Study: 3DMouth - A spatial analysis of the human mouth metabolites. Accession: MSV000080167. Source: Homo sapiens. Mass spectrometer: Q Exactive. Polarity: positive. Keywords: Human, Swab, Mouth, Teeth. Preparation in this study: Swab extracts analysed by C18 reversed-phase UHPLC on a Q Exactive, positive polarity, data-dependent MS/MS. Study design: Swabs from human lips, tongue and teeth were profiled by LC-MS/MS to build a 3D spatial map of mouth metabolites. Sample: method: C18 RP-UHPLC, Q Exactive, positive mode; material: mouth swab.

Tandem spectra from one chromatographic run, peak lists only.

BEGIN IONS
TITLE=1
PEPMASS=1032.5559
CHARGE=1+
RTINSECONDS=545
87.0445 47
89.0602 95
95.0163 48
103.0757 999
104.0790 52
133.0876 45
147.0470 67
147.1014 215
167.0553 96
225.0425 49
299.0613 101
END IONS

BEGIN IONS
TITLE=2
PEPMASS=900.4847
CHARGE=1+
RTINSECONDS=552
87.0445 47
89.0601 103
95.0163 44
103.0757 999
104.0790 48
133.0859 63
147.0471 88
147.1014 240
149.0446 49
167.0553 143
225.0424 57
299.0612 179
300.0616 49
END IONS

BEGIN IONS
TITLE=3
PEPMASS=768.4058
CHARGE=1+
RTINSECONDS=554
89.0601 49
103.0756 999
104.0789 49
147.0470 87
147.1013 243
149.0445 41
167.0552 127
225.0426 50
237.0787 67
299.0612 127
END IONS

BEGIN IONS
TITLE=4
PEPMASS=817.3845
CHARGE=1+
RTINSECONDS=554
87.0445 26
89.0601 71
95.0162 45
103.0756 536
104.0789 39
133.0858 44
147.0470 58
147.1013 128
225.0425 27
817.3865 999
END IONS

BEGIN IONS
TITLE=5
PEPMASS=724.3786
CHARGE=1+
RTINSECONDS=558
103.0757 999
104.0789 52
147.1014 241
167.0553 122
207.0865 56
225.0426 54
237.0788 99
299.0612 121
311.0974 67
END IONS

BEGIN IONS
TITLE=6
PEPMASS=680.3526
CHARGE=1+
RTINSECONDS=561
103.0756 999
104.0789 51
147.1014 330
167.0553 93
181.0709 55
207.0864 80
225.0426 52
237.0789 113
255.0894 41
299.0612 89
311.0973 76
END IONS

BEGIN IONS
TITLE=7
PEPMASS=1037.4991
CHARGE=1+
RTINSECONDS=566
87.0446 43
89.0602 97
95.0162 48
103.0757 999
104.0790 68
133.0860 57
147.0471 63
147.1015 204
255.2312 41
1037.4989 798
END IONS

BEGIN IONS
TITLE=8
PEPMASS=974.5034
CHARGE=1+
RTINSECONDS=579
87.0445 46
89.0602 97
91.0578 58
95.0163 50
103.0757 999
104.0790 47
115.0755 43
117.0911 41
133.0859 48
147.0471 103
147.1014 234
167.0553 86
191.0733 45
221.0876 41
225.0424 46
239.0947 192
299.0615 127
END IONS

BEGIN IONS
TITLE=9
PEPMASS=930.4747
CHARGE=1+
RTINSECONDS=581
87.0445 42
89.0601 79
91.0578 56
95.0163 44
103.0757 999
104.0789 47
147.0470 110
147.1014 224
167.0553 79
225.0426 50
237.0790 43
239.0947 176
299.0612 107
END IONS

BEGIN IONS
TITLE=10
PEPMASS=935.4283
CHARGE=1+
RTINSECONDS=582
87.0445 43
89.0602 102
95.0163 58
103.0757 999
104.0789 62
133.0861 52
147.0471 66
147.1015 194
225.0429 54
299.0607 51
935.4308 597
END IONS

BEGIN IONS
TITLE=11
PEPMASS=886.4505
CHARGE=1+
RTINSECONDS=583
89.0602 60
91.0578 51
103.0757 999
104.0789 43
147.0471 111
147.1015 207
167.0553 75
191.0733 46
225.0427 44
237.0789 59
239.0947 164
299.0613 107
END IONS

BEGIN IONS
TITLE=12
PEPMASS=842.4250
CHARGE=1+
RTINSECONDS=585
89.0602 47
91.0578 48
103.0757 999
104.0789 50
147.0471 95
147.1014 242
167.0553 65
225.0426 47
237.0789 67
239.0947 136
299.0613 104
END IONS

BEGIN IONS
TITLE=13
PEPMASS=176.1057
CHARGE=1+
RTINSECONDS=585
82.0531 350
93.0452 99
94.0530 160
95.0608 235
108.0685 91
110.0716 55
120.0557 73
122.0714 73
134.0713 543
135.0668 134
135.0791 999
136.0741 80
136.0861 157
137.0821 62
149.0822 56
153.0895 70
161.0819 96
176.1057 649
END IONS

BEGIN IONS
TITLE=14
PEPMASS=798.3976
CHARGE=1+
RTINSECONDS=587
91.0579 42
103.0757 999
104.0790 44
147.1015 228
167.0554 58
207.0865 40
225.0427 43
237.0791 74
239.0948 120
299.0613 103
END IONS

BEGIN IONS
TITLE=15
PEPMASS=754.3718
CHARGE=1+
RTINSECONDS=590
89.0602 45
91.0579 45
103.0758 999
104.0790 62
147.0472 41
147.1015 268
167.0555 44
181.0710 44
207.0868 53
225.0430 45
237.0791 74
239.0954 69
299.0615 100
311.0982 52
END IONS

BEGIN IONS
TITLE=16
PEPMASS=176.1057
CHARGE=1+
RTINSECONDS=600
82.0531 348
83.0610 46
93.0452 82
94.0530 163
95.0608 220
108.0685 91
110.0716 51
120.0557 67
122.0714 65
134.0713 532
135.0791 999
136.0741 61
136.0859 134
137.0822 48
149.0823 49
153.0895 65
161.0820 98
176.1057 642
END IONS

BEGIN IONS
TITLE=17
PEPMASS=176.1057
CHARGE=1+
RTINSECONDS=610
82.0531 311
83.0609 45
93.0452 81
94.0530 154
95.0608 225
108.0685 86
110.0715 51
120.0558 63
122.0714 60
134.0713 504
135.0791 999
136.0741 67
136.0859 141
137.0820 50
149.0820 52
153.0895 80
161.0819 89
176.1057 636
END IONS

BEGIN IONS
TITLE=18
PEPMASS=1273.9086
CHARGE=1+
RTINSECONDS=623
95.0173 35
103.0757 849
147.1035 132
1273.9113 999
END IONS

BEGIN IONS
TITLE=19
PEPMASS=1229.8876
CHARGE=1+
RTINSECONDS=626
87.0451 42
89.0608 56
103.0757 999
147.1032 137
1229.8817 993
END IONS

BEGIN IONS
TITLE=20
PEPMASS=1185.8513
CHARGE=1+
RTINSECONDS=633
89.0607 81
103.0757 999
104.0794 55
147.0481 63
147.1016 216
1185.8569 505
END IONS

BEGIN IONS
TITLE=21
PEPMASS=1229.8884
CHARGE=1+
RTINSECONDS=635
89.0605 67
103.0757 999
147.0489 80
147.1018 173
1229.8828 887
END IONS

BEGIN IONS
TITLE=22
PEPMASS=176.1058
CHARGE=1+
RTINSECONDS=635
82.0531 333
83.0609 42
93.0452 94
94.0530 180
95.0608 235
108.0684 104
110.0715 51
120.0557 70
122.0714 56
134.0712 571
135.0791 999
136.0741 78
136.0858 135
137.0820 62
149.0820 52
153.0894 63
161.0819 85
176.1057 570
END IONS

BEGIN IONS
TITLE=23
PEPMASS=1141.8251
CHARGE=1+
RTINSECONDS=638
89.0610 74
95.0171 48
103.0757 762
147.1034 107
225.0466 52
1141.8300 999
END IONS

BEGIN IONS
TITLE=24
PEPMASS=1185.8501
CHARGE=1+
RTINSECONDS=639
89.0605 78
95.0168 31
103.0756 734
147.1016 138
225.0444 34
309.2817 37
1185.8580 999
END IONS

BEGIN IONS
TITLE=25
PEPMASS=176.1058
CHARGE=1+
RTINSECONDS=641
82.0531 320
83.0610 41
93.0452 91
94.0530 181
95.0608 211
108.0685 93
120.0557 61
122.0714 55
134.0713 601
135.0791 999
136.0742 59
136.0856 107
137.0822 43
149.0823 41
153.0895 65
161.0819 95
176.1057 582
END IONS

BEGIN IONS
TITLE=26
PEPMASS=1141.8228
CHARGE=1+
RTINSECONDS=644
89.0610 50
95.0173 23
103.0757 565
147.1014 122
225.0462 28
859.5838 25
1141.8297 999
END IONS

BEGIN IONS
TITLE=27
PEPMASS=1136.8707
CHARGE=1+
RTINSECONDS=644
95.0859 42
103.0757 132
309.2783 999
310.2816 207
END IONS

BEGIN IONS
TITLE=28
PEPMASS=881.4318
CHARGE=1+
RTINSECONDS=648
89.0611 83
90.9780 59
103.0757 999
104.0799 60
147.1014 182
225.0458 68
END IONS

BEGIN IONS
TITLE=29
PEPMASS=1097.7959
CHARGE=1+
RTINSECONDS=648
90.9781 124
103.0757 621
104.0798 27
147.1037 117
158.9657 83
195.9443 29
226.9550 150
301.2159 29
325.1747 26
644.1465 26
670.3326 28
815.5568 29
996.3352 35
1097.8035 999
END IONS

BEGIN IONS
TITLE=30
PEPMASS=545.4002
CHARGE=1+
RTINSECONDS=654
200.2406 999
201.2440 152
270.3203 359
271.3236 84
END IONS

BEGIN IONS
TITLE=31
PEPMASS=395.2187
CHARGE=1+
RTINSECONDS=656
116.9721 584
145.0176 255
158.9974 294
173.0108 573
174.9899 675
177.0056 488
187.0293 240
189.0056 802
191.0041 248
203.0240 250
330.8249 250
331.1772 927
332.1853 289
333.1789 265
349.1881 999
350.1954 262
351.1851 369
367.1978 380
END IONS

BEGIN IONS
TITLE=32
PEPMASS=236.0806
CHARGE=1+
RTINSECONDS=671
84.9611 80
111.0455 82
113.9652 56
155.0701 355
155.9765 74
163.0278 186
169.9327 229
173.0807 85
183.9147 181
201.9222 222
203.9384 247
213.8933 59
213.9224 999
214.0888 104
214.9265 68
219.9327 94
231.9330 180
236.0802 443
END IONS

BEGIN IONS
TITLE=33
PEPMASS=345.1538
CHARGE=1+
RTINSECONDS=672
84.9608 59
111.0452 58
119.8368 37
133.0887 40
155.0702 322
173.0832 245
208.8075 40
217.1087 48
226.8970 90
253.8843 166
267.8833 46
345.1523 999
END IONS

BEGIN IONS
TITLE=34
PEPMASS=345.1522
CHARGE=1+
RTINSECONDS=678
84.9610 50
141.9588 37
155.0703 319
173.0832 224
217.1097 49
221.7964 43
226.8971 49
233.2792 46
253.8829 63
345.1519 999
END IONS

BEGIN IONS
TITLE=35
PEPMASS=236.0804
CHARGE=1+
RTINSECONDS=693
111.0454 42
155.0723 141
163.0300 50
169.9327 165
173.0810 57
183.9122 173
185.9301 48
201.9225 200
203.9385 163
213.9225 999
214.0886 46
214.9262 82
219.9330 98
231.9328 157
236.0806 132
END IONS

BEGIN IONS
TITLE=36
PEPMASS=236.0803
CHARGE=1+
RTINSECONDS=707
111.0456 56
155.0703 151
163.0278 62
169.9328 262
173.0812 85
183.9122 215
185.9281 70
201.9226 236
203.9383 224
213.8934 44
213.9225 999
214.0887 45
214.9236 68
219.9332 103
231.9333 166
236.0803 219
END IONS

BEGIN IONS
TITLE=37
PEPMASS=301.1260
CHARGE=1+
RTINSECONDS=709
84.9607 52
117.9351 45
120.0011 39
206.8907 62
224.9011 76
242.8635 53
251.8893 293
254.8505 186
267.8977 136
277.8666 78
301.1257 999
END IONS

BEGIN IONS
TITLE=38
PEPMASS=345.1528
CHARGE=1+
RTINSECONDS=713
84.9610 42
94.0729 31
111.0455 61
142.0000 39
155.0719 202
173.0831 224
217.1098 51
294.8712 55
322.8680 183
345.1519 999
END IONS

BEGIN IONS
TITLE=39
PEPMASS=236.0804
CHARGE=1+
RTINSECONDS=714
111.0456 51
155.0700 237
163.0278 100
169.9326 240
173.0809 78
183.9146 193
185.9306 63
201.9223 217
203.9382 195
213.9224 999
214.0850 80
214.9227 71
219.9365 89
231.9327 155
236.0802 232
END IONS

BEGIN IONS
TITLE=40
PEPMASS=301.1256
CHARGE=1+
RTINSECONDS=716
147.0814 34
195.8976 66
224.9010 91
251.8887 212
254.8533 68
256.8556 41
277.8677 67
301.1257 999
END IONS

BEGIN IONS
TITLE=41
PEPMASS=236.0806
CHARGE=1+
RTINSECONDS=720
111.0445 65
155.0703 176
163.0275 66
169.9327 205
173.0831 56
183.9120 150
185.9301 51
201.9224 182
203.9381 205
213.9224 999
214.0854 73
214.9233 61
219.9331 83
231.9325 133
236.0800 206
END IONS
